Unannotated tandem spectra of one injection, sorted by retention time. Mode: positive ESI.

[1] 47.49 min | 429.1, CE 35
318.9: 50
341.0: 999
358.6: 86
410.3: 36
411.1: 92

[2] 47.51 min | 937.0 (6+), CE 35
854.2: 372
892.7: 427
905.4: 346
908.4: 407
911.6: 514
914.7: 467
919.6: 868
920.9: 999
921.7: 580
923.9: 809
925.1: 322
969.3: 763
977.8: 322
980.6: 317
1004.3: 391
1015.5: 283
1036.2: 312
1068.5: 322
1091.8: 383
1110.7: 326
1194.0: 619
1216.0: 335

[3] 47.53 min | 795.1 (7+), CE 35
379.8: 410
752.7: 340
753.8: 577
758.7: 564
771.9: 292
775.4: 317
776.6: 362
777.4: 368
778.1: 416
779.1: 399
780.1: 919
780.8: 395
845.7: 311
858.7: 829
877.8: 409
903.8: 999
922.9: 462
926.3: 384
968.3: 363
972.9: 333
1001.3: 299
1176.6: 303

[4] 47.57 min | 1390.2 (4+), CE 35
836.8: 367
1045.7: 341
1201.4: 477
1202.1: 588
1316.1: 387
1338.0: 475
1343.7: 774
1372.5: 357
1375.3: 357
1437.7: 862
1438.4: 419
1480.9: 753
1505.9: 943
1518.0: 369
1523.8: 517
1555.6: 323
1561.1: 564
1594.6: 950
1626.6: 361
1627.5: 328
1632.8: 999
1669.9: 455

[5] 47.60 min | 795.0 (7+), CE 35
379.9: 280
590.6: 327
681.3: 277
758.4: 352
762.0: 309
764.9: 266
771.2: 324
772.4: 535
777.2: 272
780.4: 879
801.4: 299
845.7: 318
854.2: 340
859.0: 428
878.3: 354
881.9: 269
903.9: 999
907.6: 295
926.4: 625
957.4: 275
968.5: 495
1144.6: 260

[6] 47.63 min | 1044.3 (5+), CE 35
855.5: 67
936.7: 80
950.8: 77
964.0: 68
976.0: 107
994.0: 71
1011.2: 68
1017.4: 104
1026.3: 79
1027.6: 103
1149.4: 74
1161.5: 160
1167.0: 128
1183.8: 127
1187.5: 181
1188.4: 77
1200.5: 195
1204.9: 999
1205.7: 71
1209.0: 165
1209.7: 90
1698.7: 95

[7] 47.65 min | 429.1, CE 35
319.0: 45
341.0: 999
358.6: 97
410.3: 37
411.1: 87

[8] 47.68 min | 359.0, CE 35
245.1: 50
268.1: 82
269.2: 180
270.1: 191
271.0: 116
286.9: 63
301.1: 31
313.3: 30
314.8: 85
317.2: 35
318.1: 74
319.1: 37
322.0: 32
323.1: 49
327.0: 143
330.2: 37
331.3: 44
338.9: 72
340.5: 431
341.1: 999
342.2: 59
359.0: 69

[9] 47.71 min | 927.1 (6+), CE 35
758.6: 145
780.5: 178
854.3: 186
858.6: 262
882.4: 387
900.3: 502
904.1: 999
912.7: 184
968.3: 153
969.0: 132
972.8: 350
1008.5: 135
1090.5: 132
1129.6: 259
1130.3: 172
1138.2: 221
1139.0: 167
1144.5: 362
1157.7: 218
1182.1: 254
1196.8: 180
1201.3: 270

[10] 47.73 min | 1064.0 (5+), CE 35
515.3: 95
958.9: 162
1007.7: 77
1011.6: 107
1014.9: 69
1021.3: 74
1023.9: 77
1030.8: 81
1032.0: 100
1033.8: 385
1035.7: 81
1045.7: 183
1046.7: 95
1129.3: 125
1158.0: 691
1179.4: 788
1183.3: 79
1192.3: 69
1196.6: 325
1201.3: 999
1259.7: 142
1368.4: 70

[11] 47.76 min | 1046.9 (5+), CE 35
960.4: 168
979.8: 337
1002.1: 157
1011.5: 212
1016.7: 159
1020.3: 255
1025.2: 192
1028.6: 534
1029.6: 553
1134.3: 165
1164.9: 500
1165.7: 391
1186.6: 387
1204.4: 590
1208.1: 999
1208.9: 168
1211.0: 179
1212.4: 218
1217.9: 163
1250.5: 164
1306.3: 225
1388.7: 228

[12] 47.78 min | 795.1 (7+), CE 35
379.9: 538
680.6: 541
736.0: 397
753.3: 881
758.5: 782
771.4: 633
776.2: 404
777.1: 768
780.3: 999
781.4: 998
782.5: 448
845.7: 614
858.6: 979
878.3: 690
882.1: 482
896.9: 415
907.7: 814
924.2: 429
930.3: 513
943.6: 422
968.4: 487
1144.5: 725

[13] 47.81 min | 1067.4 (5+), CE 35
943.8: 220
952.7: 245
968.6: 253
972.6: 258
996.8: 217
1001.4: 305
1025.3: 280
1034.3: 457
1035.1: 227
1038.1: 411
1040.6: 236
1046.0: 238
1048.3: 392
1048.9: 223
1049.8: 214
1183.5: 362
1205.0: 999
1297.3: 393
1332.0: 211
1334.6: 337
1335.2: 201
1437.6: 310

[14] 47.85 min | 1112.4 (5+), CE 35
836.9: 366
932.7: 388
951.4: 453
953.3: 345
959.2: 920
1045.6: 392
1053.2: 764
1054.1: 317
1171.6: 764
1196.3: 714
1196.9: 381
1201.6: 791
1202.6: 437
1220.5: 356
1224.9: 999
1225.5: 931
1251.6: 323
1253.2: 529
1282.2: 722
1343.6: 491
1344.6: 293
1438.1: 679

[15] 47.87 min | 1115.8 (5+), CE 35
943.4: 149
959.0: 117
964.0: 108
964.6: 208
1045.6: 106
1053.3: 133
1056.3: 186
1099.4: 467
1100.2: 527
1103.4: 999
1175.7: 218
1184.2: 146
1200.4: 122
1209.5: 185
1213.0: 206
1224.6: 133
1225.4: 179
1229.0: 310
1257.3: 235
1266.4: 151
1285.9: 188
1344.1: 236

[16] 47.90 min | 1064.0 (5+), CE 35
515.3: 84
602.5: 69
758.7: 44
951.6: 49
990.2: 52
991.6: 46
1008.0: 99
1015.3: 49
1027.3: 46
1032.4: 54
1034.1: 525
1035.0: 70
1037.8: 50
1045.9: 44
1129.4: 71
1157.9: 301
1175.2: 61
1179.5: 763
1183.7: 46
1196.7: 156
1201.3: 999
1259.6: 100

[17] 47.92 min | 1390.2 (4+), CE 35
932.6: 376
951.3: 512
1045.7: 328
1201.7: 674
1311.9: 260
1316.2: 481
1343.6: 635
1344.4: 253
1437.6: 493
1438.4: 401
1480.7: 947
1512.5: 269
1555.6: 330
1556.7: 376
1561.7: 999
1594.4: 819
1632.6: 707
1633.4: 293
1670.9: 705
1760.8: 250
1829.8: 269
1901.4: 302

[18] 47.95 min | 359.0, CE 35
212.1: 57
265.0: 64
268.3: 82
269.1: 165
270.1: 157
271.0: 77
288.0: 31
313.1: 51
315.1: 43
327.0: 99
330.6: 38
341.0: 999
342.1: 40

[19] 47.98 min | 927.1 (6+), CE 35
758.5: 329
779.9: 297
780.7: 276
858.6: 391
882.0: 280
900.4: 500
901.1: 270
903.8: 999
904.5: 453
957.8: 280
968.5: 288
972.8: 476
990.5: 298
996.8: 257
1008.9: 367
1129.8: 694
1138.9: 298
1144.3: 656
1157.7: 320
1182.0: 262
1196.7: 281
1201.4: 812

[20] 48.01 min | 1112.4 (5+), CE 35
932.6: 280
951.5: 322
953.5: 255
958.9: 315
959.5: 247
1045.8: 298
1053.2: 500
1053.9: 247
1171.3: 352
1171.9: 403
1196.3: 533
1201.6: 781
1202.6: 257
1220.5: 225
1225.1: 999
1225.7: 286
1253.4: 503
1258.6: 258
1281.9: 445
1334.7: 262
1343.8: 413
1438.1: 532

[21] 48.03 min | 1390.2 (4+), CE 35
837.1: 276
951.1: 512
1045.7: 442
1120.7: 289
1201.6: 423
1244.9: 312
1316.1: 283
1343.4: 578
1344.1: 304
1374.1: 292
1437.7: 894
1438.6: 300
1480.7: 999
1505.7: 608
1523.6: 621
1543.4: 420
1556.6: 314
1561.2: 520
1594.6: 446
1632.6: 475
1670.1: 280
1830.2: 302

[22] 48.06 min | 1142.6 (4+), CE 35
836.9: 407
932.5: 433
951.6: 665
959.4: 392
1045.9: 424
1084.9: 389
1127.5: 443
1201.3: 320
1202.1: 733
1203.0: 372
1213.4: 365
1259.0: 354
1289.0: 354
1331.8: 299
1332.9: 305
1334.9: 291
1380.8: 275
1429.2: 276
1430.0: 283
1437.5: 999
1438.5: 991
1558.1: 303

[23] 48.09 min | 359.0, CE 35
227.1: 34
268.1: 63
269.1: 169
270.0: 263
271.1: 62
288.1: 31
314.9: 46
317.1: 50
317.9: 55
323.0: 30
327.0: 106
339.0: 78
340.3: 139
341.1: 999
342.2: 53
343.0: 55
359.0: 67

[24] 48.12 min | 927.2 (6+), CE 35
758.5: 472
762.2: 379
780.3: 662
854.1: 502
858.7: 711
882.3: 579
900.4: 869
903.8: 999
904.5: 532
968.4: 638
1001.1: 448
1009.5: 359
1110.7: 605
1129.6: 614
1138.3: 396
1144.2: 495
1144.9: 334
1157.7: 559
1179.4: 342
1182.2: 429
1201.2: 959
1220.5: 369

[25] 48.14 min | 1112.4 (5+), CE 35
836.6: 146
932.7: 165
951.9: 152
958.7: 157
959.4: 374
1045.8: 228
1053.3: 476
1171.6: 427
1196.0: 186
1196.8: 326
1201.7: 466
1220.7: 273
1225.1: 999
1251.2: 178
1253.4: 416
1266.1: 151
1282.0: 337
1335.1: 152
1338.3: 146
1343.5: 306
1437.7: 296
1438.8: 266

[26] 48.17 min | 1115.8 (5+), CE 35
964.0: 143
964.9: 114
1056.6: 254
1096.5: 122
1099.7: 389
1100.3: 168
1103.5: 999
1159.5: 141
1171.4: 125
1177.5: 121
1184.5: 144
1200.6: 212
1201.6: 126
1209.7: 216
1213.2: 300
1225.1: 198
1229.4: 325
1257.4: 187
1266.6: 142
1286.3: 139
1343.5: 298
1446.1: 244

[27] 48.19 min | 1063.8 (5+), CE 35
951.6: 105
953.0: 97
963.0: 87
1026.6: 123
1027.4: 86
1031.8: 144
1034.0: 276
1037.4: 79
1045.6: 189
1129.7: 110
1130.9: 87
1144.4: 84
1157.9: 392
1161.8: 107
1175.0: 356
1179.3: 672
1196.6: 342
1201.1: 999
1248.5: 117
1259.6: 152
1268.4: 115
1437.8: 89

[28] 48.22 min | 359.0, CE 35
212.2: 74
265.2: 41
269.1: 153
270.0: 153
271.0: 90
300.1: 31
312.7: 42
313.3: 34
314.7: 36
317.9: 36
327.1: 74
331.3: 35
339.1: 32
340.9: 999
341.9: 64
342.6: 36
358.8: 85

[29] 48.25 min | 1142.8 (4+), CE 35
758.4: 322
836.8: 362
839.5: 286
932.7: 375
951.8: 417
959.2: 488
1003.8: 268
1045.7: 332
1046.7: 278
1110.7: 357
1111.5: 270
1169.7: 314
1201.3: 346
1202.0: 706
1213.5: 416
1265.1: 273
1335.1: 281
1338.4: 301
1429.7: 348
1436.9: 376
1437.8: 999
1438.8: 949

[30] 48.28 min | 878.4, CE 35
551.3: 114
579.5: 90
650.3: 106
664.4: 86
666.4: 82
692.5: 107
724.1: 85
741.5: 88
747.2: 168
761.3: 131
763.7: 98
765.4: 740
779.5: 135
833.5: 242
835.8: 121
842.8: 124
843.6: 206
849.9: 170
850.5: 568
860.0: 212
860.7: 999
861.6: 820

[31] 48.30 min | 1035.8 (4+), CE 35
932.5: 418
951.4: 244
952.4: 310
959.2: 999
1008.8: 266
1017.6: 238
1018.6: 296
1021.2: 247
1022.8: 268
1110.5: 366
1111.9: 375
1116.3: 379
1130.5: 278
1201.5: 630
1202.6: 253
1249.9: 290
1250.8: 298
1258.6: 254
1265.8: 378
1289.5: 343
1437.8: 689
1438.6: 545

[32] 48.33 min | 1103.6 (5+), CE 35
758.7: 104
1009.0: 93
1015.8: 97
1024.4: 166
1033.3: 289
1059.4: 93
1079.6: 72
1082.2: 112
1086.0: 86
1088.1: 97
1144.5: 190
1146.7: 85
1150.2: 999
1150.8: 288
1178.6: 68
1189.4: 100
1201.5: 124
1203.8: 86
1214.2: 95
1241.3: 74
1251.8: 111
1370.3: 68

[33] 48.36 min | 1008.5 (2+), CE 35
658.1: 153
758.6: 240
780.3: 183
827.9: 122
836.7: 999
845.7: 191
932.6: 662
933.7: 166
942.6: 184
951.3: 733
971.6: 513
986.5: 148
990.2: 209
991.5: 450
992.3: 280
993.8: 102
1045.6: 546
1084.7: 250
1171.6: 154
1201.9: 536
1202.9: 113
1314.9: 272

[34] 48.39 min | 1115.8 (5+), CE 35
932.5: 145
959.2: 191
964.1: 143
1056.5: 264
1099.7: 410
1100.5: 188
1103.6: 999
1175.8: 250
1177.9: 141
1183.9: 144
1200.5: 232
1201.7: 162
1208.9: 215
1212.7: 180
1224.5: 179
1228.7: 186
1229.4: 414
1256.7: 151
1257.5: 258
1266.1: 146
1286.1: 198
1344.0: 199

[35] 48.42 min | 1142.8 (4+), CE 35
836.6: 387
845.6: 323
932.6: 368
951.5: 454
953.6: 245
958.7: 419
1031.9: 307
1045.7: 651
1110.5: 256
1127.2: 248
1130.1: 248
1169.3: 344
1175.9: 260
1201.3: 442
1202.0: 568
1207.5: 303
1213.3: 441
1251.5: 278
1288.6: 293
1437.3: 575
1438.1: 999
1439.0: 635

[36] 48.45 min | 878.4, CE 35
536.4: 75
551.6: 125
650.2: 88
664.4: 95
747.9: 76
748.7: 110
761.3: 113
763.7: 155
764.8: 129
765.5: 436
779.3: 157
815.1: 81
833.5: 98
842.8: 86
843.5: 112
844.4: 76
849.7: 112
850.5: 588
860.0: 409
860.7: 722
861.6: 999
864.0: 113

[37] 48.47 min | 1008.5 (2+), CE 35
758.5: 236
827.8: 115
836.8: 810
845.6: 161
932.6: 519
933.7: 167
942.6: 123
951.4: 999
971.6: 356
972.7: 166
976.7: 109
986.4: 121
991.3: 267
992.2: 117
1045.6: 554
1046.7: 262
1084.7: 240
1171.9: 111
1201.8: 451
1202.8: 201
1314.9: 190
1316.1: 111

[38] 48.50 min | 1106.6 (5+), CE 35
758.7: 631
845.7: 428
953.8: 448
971.2: 439
1045.7: 712
1047.5: 546
1061.6: 519
1063.9: 999
1068.5: 535
1083.9: 900
1086.3: 392
1088.4: 933
1091.6: 891
1156.2: 476
1188.7: 412
1201.6: 390
1258.9: 419
1321.2: 512
1322.9: 460
1420.8: 391
1429.7: 430
1430.8: 559

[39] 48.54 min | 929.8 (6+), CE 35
758.5: 819
845.6: 316
858.6: 418
882.4: 272
900.1: 362
903.6: 679
907.2: 901
911.4: 255
960.9: 779
998.5: 280
1037.5: 309
1110.8: 574
1133.6: 648
1139.0: 349
1144.6: 629
1161.8: 327
1179.2: 363
1182.1: 445
1183.6: 459
1201.0: 759
1205.3: 999
1296.9: 366

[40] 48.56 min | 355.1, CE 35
267.0: 999
285.0: 149
337.0: 54
339.1: 40

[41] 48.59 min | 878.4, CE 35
347.2: 94
480.3: 75
551.5: 92
579.5: 99
650.7: 117
692.5: 124
737.6: 85
747.4: 144
758.5: 86
761.5: 88
763.6: 97
765.6: 668
779.4: 187
784.2: 82
833.5: 147
843.6: 119
849.9: 136
850.6: 620
855.5: 99
859.3: 127
860.4: 893
861.5: 999

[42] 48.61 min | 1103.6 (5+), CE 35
758.6: 198
896.5: 167
951.1: 120
1029.8: 130
1033.2: 311
1059.9: 216
1062.0: 405
1063.0: 122
1065.6: 123
1084.8: 128
1085.7: 137
1144.1: 224
1145.9: 665
1150.2: 999
1151.0: 176
1155.0: 143
1165.3: 129
1184.8: 201
1189.5: 125
1201.2: 121
1256.8: 134
1453.4: 384

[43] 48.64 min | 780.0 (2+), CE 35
480.3: 178
514.4: 319
551.5: 193
601.4: 184
627.5: 176
658.1: 215
664.5: 200
666.4: 342
714.8: 170
734.5: 190
751.6: 267
758.1: 138
758.8: 202
761.5: 588
762.4: 999
763.5: 315
771.2: 152
845.6: 198
932.6: 521
933.7: 183
1045.5: 486
1046.7: 305

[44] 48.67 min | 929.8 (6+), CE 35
758.6: 999
858.7: 442
903.8: 609
907.0: 802
910.8: 283
911.6: 345
943.4: 244
960.8: 964
968.6: 248
996.9: 264
998.9: 351
1037.6: 253
1110.5: 305
1133.5: 674
1138.5: 584
1144.4: 638
1161.8: 320
1179.1: 232
1182.2: 404
1183.7: 429
1200.8: 730
1205.3: 673

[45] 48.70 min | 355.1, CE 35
267.1: 999
284.8: 186
336.9: 56
339.1: 38

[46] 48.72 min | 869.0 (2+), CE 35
303.3: 49
693.6: 44
702.5: 999
728.7: 63
738.1: 184
768.5: 78
802.3: 51
806.5: 49
822.1: 87
823.6: 38
827.4: 38
831.9: 40
845.2: 38
850.1: 86
851.0: 136
855.7: 62
859.6: 42
910.8: 42
1009.7: 42
1306.8: 128
1403.9: 86
1590.7: 70

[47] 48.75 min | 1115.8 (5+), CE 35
932.7: 162
958.3: 159
959.4: 186
964.3: 293
1093.9: 208
1098.9: 392
1099.8: 579
1100.4: 168
1103.3: 999
1171.4: 270
1175.4: 284
1184.7: 202
1200.7: 403
1202.1: 234
1208.9: 177
1225.1: 357
1229.1: 451
1257.4: 212
1286.0: 363
1343.2: 217
1344.0: 159
1437.8: 194

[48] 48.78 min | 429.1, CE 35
319.0: 51
341.2: 999
357.9: 43
358.7: 66
410.5: 39
411.2: 77

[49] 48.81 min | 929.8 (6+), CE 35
758.5: 534
759.6: 204
858.6: 307
882.2: 214
900.0: 207
903.7: 420
907.0: 501
907.8: 228
915.6: 208
960.8: 614
968.4: 338
998.9: 280
1037.5: 214
1095.0: 190
1111.0: 193
1133.8: 445
1138.5: 561
1144.4: 359
1182.2: 232
1183.6: 260
1201.0: 507
1205.3: 999

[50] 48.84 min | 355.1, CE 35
267.0: 999
284.9: 174
336.9: 60
339.2: 39

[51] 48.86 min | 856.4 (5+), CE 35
440.4: 103
571.5: 155
678.1: 247
684.5: 108
772.4: 146
778.2: 93
810.8: 531
811.4: 147
820.3: 78
829.0: 110
834.2: 169
838.3: 162
910.3: 138
911.1: 101
938.1: 128
942.4: 562
970.3: 168
974.8: 999
992.5: 819
1013.3: 90
1017.9: 390
1048.9: 82

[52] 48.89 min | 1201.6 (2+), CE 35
826.7: 157
842.9: 178
932.5: 188
965.1: 125
1046.0: 150
1052.5: 128
1113.4: 123
1117.6: 233
1130.8: 143
1153.9: 248
1165.0: 132
1167.9: 268
1173.0: 161
1177.1: 128
1183.2: 127
1184.0: 999
1185.6: 217
1188.4: 482
1259.3: 143
1334.1: 141
1343.5: 138
1601.0: 124

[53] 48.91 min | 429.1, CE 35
319.0: 55
341.1: 999
358.1: 72
358.8: 64
411.0: 94

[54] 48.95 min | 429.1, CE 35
318.9: 47
341.1: 999
357.7: 37
358.8: 79
410.1: 31
411.0: 95

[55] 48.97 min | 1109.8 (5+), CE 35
837.1: 251
932.4: 291
944.3: 277
953.3: 357
954.3: 360
1045.6: 554
1050.1: 447
1164.4: 238
1167.5: 238
1168.5: 354
1192.3: 294
1201.3: 252
1220.7: 307
1221.6: 999
1249.3: 216
1250.1: 424
1277.5: 283
1335.1: 224
1343.4: 284
1428.9: 349
1430.5: 265
1437.8: 242

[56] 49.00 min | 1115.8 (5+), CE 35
959.7: 148
964.5: 206
1053.6: 123
1056.6: 300
1095.5: 159
1098.8: 146
1099.9: 407
1101.0: 160
1103.6: 999
1175.6: 387
1185.1: 144
1196.3: 154
1200.9: 268
1201.9: 123
1224.6: 156
1225.3: 217
1229.0: 269
1230.0: 186
1285.8: 204
1335.4: 169
1344.0: 213
1445.7: 136

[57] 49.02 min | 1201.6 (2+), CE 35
1105.5: 71
1117.6: 67
1130.2: 84
1135.6: 95
1149.7: 60
1157.8: 90
1158.7: 89
1165.6: 67
1167.1: 89
1167.9: 65
1174.1: 171
1174.9: 240
1175.8: 170
1179.4: 64
1183.4: 531
1184.0: 999
1184.9: 259
1188.1: 86
1297.4: 100
1324.1: 68
1334.3: 71
1888.1: 69

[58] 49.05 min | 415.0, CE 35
320.9: 48
327.0: 999
344.7: 109
395.6: 40
396.5: 69
397.1: 135
399.2: 39

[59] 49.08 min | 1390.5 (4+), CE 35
836.9: 456
932.5: 444
1201.5: 955
1315.6: 406
1335.1: 435
1343.5: 766
1374.0: 776
1438.5: 445
1462.2: 519
1480.6: 673
1481.5: 523
1506.5: 625
1561.3: 999
1562.1: 463
1566.7: 418
1594.8: 640
1613.2: 393
1627.3: 564
1632.6: 384
1633.2: 626
1670.7: 531
1830.1: 654

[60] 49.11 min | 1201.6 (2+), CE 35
951.5: 182
1053.9: 133
1105.5: 138
1117.8: 183
1118.9: 138
1126.4: 109
1130.1: 136
1135.6: 121
1158.1: 355
1166.0: 246
1171.5: 111
1175.3: 198
1179.8: 158
1182.9: 364
1184.0: 999
1185.0: 421
1185.9: 125
1188.2: 129
1297.0: 125
1330.7: 180
1375.4: 131
1406.4: 105

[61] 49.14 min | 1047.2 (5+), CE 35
505.3: 203
961.0: 303
996.3: 228
1002.9: 185
1006.2: 311
1010.9: 156
1020.7: 216
1021.7: 217
1028.7: 999
1029.9: 153
1032.1: 535
1091.1: 326
1164.9: 220
1182.8: 344
1190.7: 256
1192.2: 174
1207.5: 329
1208.5: 370
1213.1: 584
1241.7: 215
1264.1: 209
1330.6: 165

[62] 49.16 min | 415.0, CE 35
327.0: 999
344.7: 105
396.2: 84
397.0: 116
399.2: 34

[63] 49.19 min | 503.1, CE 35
221.2: 92
281.1: 999
298.1: 39
298.9: 72
341.0: 106
389.0: 44
408.9: 41
415.0: 265
443.0: 54
444.1: 47
457.2: 33
461.7: 48
467.3: 56
483.2: 55
484.2: 67
485.0: 230

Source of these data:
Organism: Homo sapiens
Mass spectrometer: Thermo LTQ XL
Preparation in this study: Sweat pooled, frozen, lyophilized; SDS-PAGE in 2 gels (175 ug peptides or 2 ug protein), slices excised, in-gel digested, reversed-phase nanoLC-MS/MS (Easy-Spray PepMap) on LTQ XL.
Method: gel loaded with 2ug_Protein
Material: sweat
Fraction: gel slice S
Treatment: exercise on treadmill
Project: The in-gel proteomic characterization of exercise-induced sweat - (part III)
